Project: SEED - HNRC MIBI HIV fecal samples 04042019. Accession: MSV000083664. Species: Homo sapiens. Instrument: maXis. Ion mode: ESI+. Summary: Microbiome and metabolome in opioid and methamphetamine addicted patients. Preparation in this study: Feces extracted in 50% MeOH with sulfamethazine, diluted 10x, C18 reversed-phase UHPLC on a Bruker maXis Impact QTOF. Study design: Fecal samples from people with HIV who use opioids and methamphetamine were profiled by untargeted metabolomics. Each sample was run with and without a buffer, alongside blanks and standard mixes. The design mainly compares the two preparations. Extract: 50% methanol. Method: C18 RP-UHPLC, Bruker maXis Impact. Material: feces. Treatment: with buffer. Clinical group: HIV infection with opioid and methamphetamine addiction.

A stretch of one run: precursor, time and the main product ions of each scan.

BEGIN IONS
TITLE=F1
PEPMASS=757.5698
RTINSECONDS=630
499.3855 3
500.3839 2
699.5074 23
700.5102 8
701.5266 2
725.5236 2
754.5458 3
754.5847 3
755.5224 2
757.5720 100
END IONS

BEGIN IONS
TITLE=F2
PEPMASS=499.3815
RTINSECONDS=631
119.0103 9
133.0258 100
134.0299 5
411.3291 18
496.3318 9
497.2983 8
499.3815 92
END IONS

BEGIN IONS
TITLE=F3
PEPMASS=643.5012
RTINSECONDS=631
233.1933 1
277.2212 1
284.2742 1
357.2821 1
358.2916 1
531.3765 1
640.4230 1
641.3701 1
641.5118 1
643.5026 100
END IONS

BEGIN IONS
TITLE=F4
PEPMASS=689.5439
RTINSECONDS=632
89.0599 2
133.0889 4
165.0960 3
177.1128 3
233.1911 3
277.2180 4
309.2838 4
449.2924 4
687.5284 28
689.5438 100
END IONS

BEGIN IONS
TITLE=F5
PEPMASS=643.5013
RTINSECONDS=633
133.0868 4
277.2198 5
358.2873 8
405.2651 17
406.2731 4
640.5099 13
641.3800 6
641.5140 9
641.5422 11
643.4999 100
END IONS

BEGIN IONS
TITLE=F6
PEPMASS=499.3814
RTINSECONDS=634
80.9491 6
104.9939 62
119.0097 10
133.0254 5
411.3326 4
425.3420 5
439.3594 14
440.3659 4
496.3301 4
499.3816 100
END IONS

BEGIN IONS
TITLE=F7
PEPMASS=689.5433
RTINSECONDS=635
355.2693 5
449.2940 8
499.3793 8
500.3766 3
686.8202 17
687.1456 29
687.4974 13
687.5546 5
687.8179 12
689.5443 100
END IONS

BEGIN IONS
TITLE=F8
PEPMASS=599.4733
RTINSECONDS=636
158.9647 1
177.1134 2
247.1734 1
310.2633 1
355.2649 2
361.2470 2
596.5994 1
597.3502 2
597.4504 1
599.4735 100
END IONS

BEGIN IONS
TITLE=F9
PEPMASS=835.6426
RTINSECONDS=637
835.4666 1
835.6408 100
END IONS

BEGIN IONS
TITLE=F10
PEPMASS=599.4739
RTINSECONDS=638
158.9679 7
165.0927 8
216.9237 7
361.2366 38
597.3444 10
597.4376 7
597.5160 48
599.4775 100
END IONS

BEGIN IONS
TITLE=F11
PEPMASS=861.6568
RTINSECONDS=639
560.3951 1
861.6564 100
END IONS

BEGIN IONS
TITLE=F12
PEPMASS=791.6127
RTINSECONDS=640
187.0405 3
188.0438 1
537.3483 1
788.6121 2
789.6122 1
791.6140 100
END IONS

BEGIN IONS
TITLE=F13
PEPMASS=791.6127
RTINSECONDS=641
187.0389 5
197.0832 1
537.3505 1
713.4584 1
788.6171 2
789.6175 1
791.6143 100
END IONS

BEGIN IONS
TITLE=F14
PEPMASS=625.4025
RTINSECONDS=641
393.9781 4
476.0005 3
477.9986 4
540.0155 12
558.0272 5
622.0386 100
623.0417 26
625.4024 88
END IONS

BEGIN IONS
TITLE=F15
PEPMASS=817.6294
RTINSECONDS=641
535.2838 1
536.2816 1
537.3495 1
814.5818 1
817.6309 100
END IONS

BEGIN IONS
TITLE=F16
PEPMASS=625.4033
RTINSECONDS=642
393.9771 3
413.9858 3
477.9937 5
540.0164 15
541.0148 4
558.0267 5
622.0388 100
623.0418 24
625.4033 97
END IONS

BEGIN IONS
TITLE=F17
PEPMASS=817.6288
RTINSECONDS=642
535.2747 1
536.2839 1
537.3537 1
814.5828 1
815.5969 1
817.6296 100
END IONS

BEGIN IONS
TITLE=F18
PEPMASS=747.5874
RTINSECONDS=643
493.3265 2
494.3278 1
513.3972 1
669.4276 1
745.6091 1
747.5867 100
END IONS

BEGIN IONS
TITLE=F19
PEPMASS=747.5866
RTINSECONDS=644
493.3251 2
494.3188 1
669.4324 1
701.5204 2
747.5862 100
END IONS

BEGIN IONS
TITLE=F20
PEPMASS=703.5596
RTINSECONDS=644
226.9570 2
341.0258 2
355.0805 5
449.2982 4
450.3051 2
513.4036 2
639.5067 4
640.5345 2
701.5219 4
703.5609 100
END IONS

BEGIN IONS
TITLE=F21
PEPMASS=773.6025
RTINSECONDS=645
493.3212 2
773.6021 100
END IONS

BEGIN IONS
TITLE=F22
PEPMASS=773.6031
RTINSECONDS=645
493.3248 2
494.3235 1
702.5154 1
773.6034 100
END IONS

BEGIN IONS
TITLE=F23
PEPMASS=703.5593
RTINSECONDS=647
355.0762 1
419.2600 3
420.2637 1
449.2940 5
450.3028 1
701.5218 8
703.5598 100
END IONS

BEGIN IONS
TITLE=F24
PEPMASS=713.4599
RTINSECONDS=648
80.9494 6
419.2595 3
653.5234 5
654.5251 4
675.5054 17
676.5083 10
677.5090 2
710.1812 1
711.4869 2
713.4572 100
END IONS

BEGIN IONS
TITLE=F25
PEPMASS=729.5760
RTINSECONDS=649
419.2644 1
449.2947 4
450.2979 1
675.5054 3
676.5089 1
729.5760 100
END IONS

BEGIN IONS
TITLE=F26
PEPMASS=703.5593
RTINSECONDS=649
223.0690 1
327.2354 1
355.0732 1
419.2603 9
449.2944 3
450.3043 1
625.4066 1
701.4235 1
701.5182 22
703.5594 100
END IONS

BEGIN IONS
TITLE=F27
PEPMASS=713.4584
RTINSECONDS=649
80.9483 5
82.9450 2
419.2608 3
653.5236 8
654.5289 3
675.5059 29
676.5074 12
677.5060 2
711.4782 2
713.4564 100
END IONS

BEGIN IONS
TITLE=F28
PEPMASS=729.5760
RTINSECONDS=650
419.2614 1
449.2965 4
450.3037 1
675.5015 2
685.3718 1
685.4464 15
686.4506 10
687.4546 3
727.5357 1
729.5755 100
END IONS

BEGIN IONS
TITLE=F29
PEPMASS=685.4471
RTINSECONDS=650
255.2114 1
282.2816 1
497.2740 1
625.4077 1
666.6414 1
682.6294 4
683.4346 1
683.5391 1
683.6329 2
685.4470 100
END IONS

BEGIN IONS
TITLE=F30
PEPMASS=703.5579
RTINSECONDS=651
327.2355 5
355.0729 5
419.2622 26
420.2634 6
449.2969 5
450.3076 4
495.2683 3
551.3406 3
701.5211 69
703.5584 100
END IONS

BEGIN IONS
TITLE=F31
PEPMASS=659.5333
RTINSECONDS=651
357.2875 1
358.3000 1
405.2686 6
406.2727 2
439.2096 2
495.2740 4
551.3363 2
552.3453 2
607.4031 2
659.5338 100
END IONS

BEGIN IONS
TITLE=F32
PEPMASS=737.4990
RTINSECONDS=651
80.9488 23
187.0389 18
419.2609 18
675.5063 15
676.5081 13
679.5321 17
701.5190 100
702.5230 50
703.5245 14
737.5029 12
END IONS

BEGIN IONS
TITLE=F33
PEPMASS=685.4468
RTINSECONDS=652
405.2700 1
685.4460 100
END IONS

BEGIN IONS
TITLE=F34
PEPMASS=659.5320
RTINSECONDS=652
357.2858 1
405.2694 9
406.2690 2
439.2110 6
495.2742 14
496.2815 2
551.3381 8
552.3395 2
607.4037 6
659.5326 100
END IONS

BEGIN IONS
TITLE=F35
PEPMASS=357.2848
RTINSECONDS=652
109.1033 73
119.0871 45
133.1011 80
147.1215 56
149.1347 100
211.1484 47
215.1855 43
261.1898 65
355.2846 63
357.2825 68
END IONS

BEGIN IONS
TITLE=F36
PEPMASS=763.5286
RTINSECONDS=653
101.0725 100
102.0751 5
419.2584 5
679.5378 4
701.5190 33
702.5198 24
759.5812 13
760.4897 6
760.5907 51
761.5995 43
END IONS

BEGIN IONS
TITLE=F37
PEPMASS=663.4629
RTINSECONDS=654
439.2128 46
495.2747 100
496.2789 40
551.3366 65
552.3399 23
607.4001 29
608.4022 14
660.5357 81
661.5378 21
663.4628 13
END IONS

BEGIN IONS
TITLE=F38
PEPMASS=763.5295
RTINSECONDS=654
101.0727 100
102.0741 7
701.5183 41
702.5210 23
703.5149 6
759.5903 6
760.4845 8
760.5892 31
761.4858 6
761.6006 100
END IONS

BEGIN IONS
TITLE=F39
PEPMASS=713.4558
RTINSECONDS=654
311.3001 3
653.5198 2
669.4760 2
675.5057 4
676.5045 1
687.4766 1
711.5827 1
713.4560 100
END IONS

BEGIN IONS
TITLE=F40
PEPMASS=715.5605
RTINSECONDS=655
713.4556 76
715.5606 100
END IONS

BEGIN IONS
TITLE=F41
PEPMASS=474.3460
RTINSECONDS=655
90.9781 2
208.0457 16
209.0515 7
210.0571 2
471.3250 2
472.3401 2
474.3481 100
END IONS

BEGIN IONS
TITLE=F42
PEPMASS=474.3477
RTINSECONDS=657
90.9786 1
208.0451 12
209.0523 7
210.0508 1
471.3413 2
474.3478 100
END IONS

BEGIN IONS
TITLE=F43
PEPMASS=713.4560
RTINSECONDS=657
158.9683 1
216.9218 1
237.0805 1
311.3012 2
713.4548 100
END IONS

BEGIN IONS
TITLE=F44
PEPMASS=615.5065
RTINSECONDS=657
158.9670 1
361.2409 11
362.2429 2
363.2457 1
613.5422 1
615.5056 100
END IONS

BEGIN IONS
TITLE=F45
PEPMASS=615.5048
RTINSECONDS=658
361.2412 13
362.2462 4
503.3753 1
615.5065 100
END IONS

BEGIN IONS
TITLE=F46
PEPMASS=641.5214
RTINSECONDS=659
87.9826 1
361.2414 11
362.2442 2
363.2495 1
529.3973 1
576.5386 1
639.5247 2
641.5214 100
END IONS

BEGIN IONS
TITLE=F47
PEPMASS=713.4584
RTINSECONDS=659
216.9275 2
277.2228 2
449.2994 2
460.2876 3
710.2363 2
711.4608 2
713.4557 100
END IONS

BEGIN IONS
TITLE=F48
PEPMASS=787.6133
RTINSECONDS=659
187.0394 100
188.0412 14
623.5568 10
624.5711 8
716.5284 9
717.5321 5
785.5930 3
787.6098 43
END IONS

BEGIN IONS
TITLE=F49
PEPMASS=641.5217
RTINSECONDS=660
361.2401 10
362.2419 4
363.2612 1
529.3944 1
576.5371 1
581.3901 1
639.4396 1
639.5342 2
641.5211 100
END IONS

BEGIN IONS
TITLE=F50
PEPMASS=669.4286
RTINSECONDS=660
311.3004 2
312.3003 1
323.2805 1
341.2865 1
416.3263 3
417.3200 1
666.6228 1
667.5319 1
667.6290 1
669.4290 100
END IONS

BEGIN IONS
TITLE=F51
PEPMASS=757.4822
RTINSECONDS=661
216.9239 2
625.5157 2
689.5184 3
701.5234 30
702.5245 12
755.5388 3
757.4809 100
END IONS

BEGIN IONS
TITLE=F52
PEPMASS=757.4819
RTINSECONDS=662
226.9521 2
641.5291 2
690.5204 2
701.5198 38
702.4600 2
702.5220 15
703.5245 3
754.5145 2
757.4813 100
END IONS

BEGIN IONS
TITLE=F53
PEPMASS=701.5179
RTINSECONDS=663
158.9681 7
223.0667 7
323.2804 9
324.2884 6
341.2946 8
342.2922 6
355.0756 6
416.3200 16
417.3217 7
701.5196 100
END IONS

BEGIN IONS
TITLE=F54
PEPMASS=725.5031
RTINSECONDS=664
641.5213 6
679.4835 6
685.4472 45
686.4487 11
690.5300 8
723.0063 7
723.5691 9
725.5046 100
END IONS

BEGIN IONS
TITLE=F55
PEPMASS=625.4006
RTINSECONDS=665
331.9618 2
393.9759 2
476.0008 2
477.9942 4
540.0125 9
558.0275 4
622.0368 65
623.0405 16
625.4010 100
END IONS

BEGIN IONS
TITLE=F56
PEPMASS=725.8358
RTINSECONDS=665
175.0949 5
685.4503 28
686.4478 18
689.5197 11
690.5151 13
722.5103 6
722.9954 8
725.8387 100
END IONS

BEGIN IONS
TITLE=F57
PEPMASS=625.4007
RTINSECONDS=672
477.9980 3
540.0131 9
622.0377 81
623.0391 20
625.4011 100
END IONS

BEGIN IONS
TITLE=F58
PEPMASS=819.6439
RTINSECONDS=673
90.9755 3
216.9222 3
703.5338 7
817.4904 3
817.5655 30
818.0647 34
819.6450 100
END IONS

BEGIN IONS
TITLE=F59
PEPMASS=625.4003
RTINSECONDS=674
477.9949 3
540.0126 7
558.0237 3
622.0370 66
623.0382 16
625.4003 100
END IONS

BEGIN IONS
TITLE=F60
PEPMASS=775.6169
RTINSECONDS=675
355.0760 3
356.0733 2
493.3185 2
626.4005 1
772.0367 2
773.4627 3
773.5396 23
773.9486 2
774.0385 21
775.6168 100
END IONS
